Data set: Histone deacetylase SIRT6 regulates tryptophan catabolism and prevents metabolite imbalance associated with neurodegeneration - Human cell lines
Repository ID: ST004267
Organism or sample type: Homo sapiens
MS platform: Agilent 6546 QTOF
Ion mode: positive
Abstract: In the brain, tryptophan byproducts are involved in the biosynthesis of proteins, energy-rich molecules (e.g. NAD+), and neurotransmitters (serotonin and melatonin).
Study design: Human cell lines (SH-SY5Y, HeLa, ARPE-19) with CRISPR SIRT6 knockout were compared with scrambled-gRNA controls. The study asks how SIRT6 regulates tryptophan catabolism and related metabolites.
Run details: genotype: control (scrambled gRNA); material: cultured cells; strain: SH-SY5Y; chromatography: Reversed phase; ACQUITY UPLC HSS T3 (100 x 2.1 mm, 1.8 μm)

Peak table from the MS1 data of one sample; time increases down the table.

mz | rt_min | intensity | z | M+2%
825.993 | 2.14 | 5.9e4 | - | -
397.164 | 2.14 | 3.2e4 | - | -
178.086 | 2.14 | 3.2e4 | - | -
200.974 | 2.14 | 2.9e4 | - | -
157.010 | 2.16 | 9.7e4 | - | -
619.031 | 2.16 | 9.0e4 | - | -
220.008 | 2.16 | 8.3e4 | - | -
191.048 | 2.16 | 7.5e4 | - | -
608.040 | 2.16 | 7.3e4 | - | -
564.048 | 2.16 | 4.4e4 | - | -
702.070 | 2.16 | 4.4e4 | - | -
738.057 | 2.16 | 4.1e4 | - | -
716.066 | 2.16 | 2.9e4 | - | -
612.070 | 2.16 | 2.6e4 | - | -
198.096 | 2.16 | 2.3e4 | - | -
203.102 | 2.16 | 2.2e4 | - | -
694.084 | 2.16 | 2.1e4 | - | -
184.057 | 2.16 | 1.4e4 | - | -
130.086 | 2.19 | 1.0e5 | - | -
192.032 | 2.19 | 1.0e5 | - | -
119.082 | 2.19 | 9.1e4 | - | -
173.092 | 2.19 | 3.8e4 | - | -
590.088 | 2.19 | 1.6e4 | - | -
971.198 | 2.21 | 1.0e5 | - | -
280.138 | 2.21 | 9.3e4 | - | -
145.133 | 2.21 | 8.5e4 | - | -
146.092 | 2.21 | 6.6e4 | - | -
168.065 | 2.21 | 5.6e4 | - | -
158.117 | 2.21 | 3.4e4 | - | -
189.086 | 2.23 | 9.3e4 | - | -
311.123 | 2.23 | 5.1e4 | - | -
102.055 | 2.23 | 4.4e4 | - | -
152.070 | 2.23 | 3.6e4 | - | -
175.107 | 2.23 | 3.2e4 | - | -
56.049 | 2.23 | 3.1e4 | - | -
187.107 | 2.23 | 2.8e4 | - | -
148.042 | 2.23 | 2.5e4 | - | -
219.133 | 2.23 | 2.4e4 | - | -
151.070 | 2.23 | 2.3e4 | - | -
233.149 | 2.23 | 1.8e4 | - | -
139.050 | 2.23 | 1.5e4 | - | -
179.048 | 2.25 | 9.0e4 | - | -
470.143 | 2.25 | 8.9e4 | 1 | -
248.148 | 2.25 | 7.6e4 | - | -
307.149 | 2.25 | 7.5e4 | - | -
627.173 | 2.25 | 5.7e4 | - | -
260.160 | 2.25 | 4.7e4 | - | -
321.165 | 2.25 | 4.0e4 | - | -
123.044 | 2.25 | 4.0e4 | - | -
262.128 | 2.25 | 3.8e4 | - | -
436.148 | 2.25 | 3.8e4 | - | -
385.130 | 2.25 | 3.8e4 | - | -
246.144 | 2.25 | 3.7e4 | - | -
217.118 | 2.25 | 3.4e4 | - | -
915.170 | 2.25 | 3.1e4 | - | -
350.191 | 2.25 | 3.0e4 | - | -
357.128 | 2.25 | 2.7e4 | - | -
312.111 | 2.25 | 2.5e4 | - | -
233.059 | 2.25 | 2.4e4 | - | -
389.202 | 2.25 | 2.3e4 | - | -
629.161 | 2.25 | 2.2e4 | - | -
233.095 | 2.25 | 2.0e4 | - | -
194.084 | 2.25 | 2.0e4 | - | -
931.230 | 2.25 | 2.0e4 | 1 | -
322.105 | 2.25 | 1.9e4 | - | -
297.057 | 2.25 | 1.9e4 | - | -
186.058 | 2.25 | 1.8e4 | - | -
651.140 | 2.25 | 1.7e4 | - | -
119.049 | 2.25 | 1.6e4 | - | -
260.196 | 2.25 | 1.6e4 | - | -
415.163 | 2.25 | 1.6e4 | - | -
942.724 | 2.25 | 1.6e4 | - | -
375.223 | 2.25 | 1.5e4 | - | -
775.210 | 2.25 | 1.5e4 | - | -
208.063 | 2.25 | 1.5e4 | - | -
147.044 | 2.25 | 1.4e4 | - | -
201.123 | 2.25 | 1.4e4 | - | -
294.154 | 2.27 | 8.9e4 | 1 | -
815.085 | 2.27 | 6.3e4 | 1 | -
380.111 | 2.27 | 3.9e4 | - | -
937.152 | 2.27 | 3.8e4 | 1 | -
651.113 | 2.27 | 3.5e4 | 1 | -
453.170 | 2.27 | 3.2e4 | - | -
241.079 | 2.27 | 2.6e4 | - | -
401.213 | 2.27 | 2.6e4 | - | -
492.124 | 2.27 | 2.4e4 | - | -
436.191 | 2.27 | 2.2e4 | - | -
953.213 | 2.27 | 2.1e4 | 2 | -
189.069 | 2.27 | 1.8e4 | - | -
649.155 | 2.27 | 1.7e4 | - | -
305.097 | 2.27 | 1.7e4 | - | -
837.067 | 2.29 | 1.0e5 | 1 | 14
681.117 | 2.29 | 8.9e4 | 1 | -
198.037 | 2.29 | 7.1e4 | - | -
986.186 | 2.29 | 6.5e4 | 1 | 43
241.154 | 2.29 | 6.0e4 | 1 | -
342.072 | 2.29 | 4.4e4 | - | -
344.058 | 2.29 | 3.6e4 | - | -
222.196 | 2.29 | 2.9e4 | - | -
959.134 | 2.29 | 2.9e4 | - | -
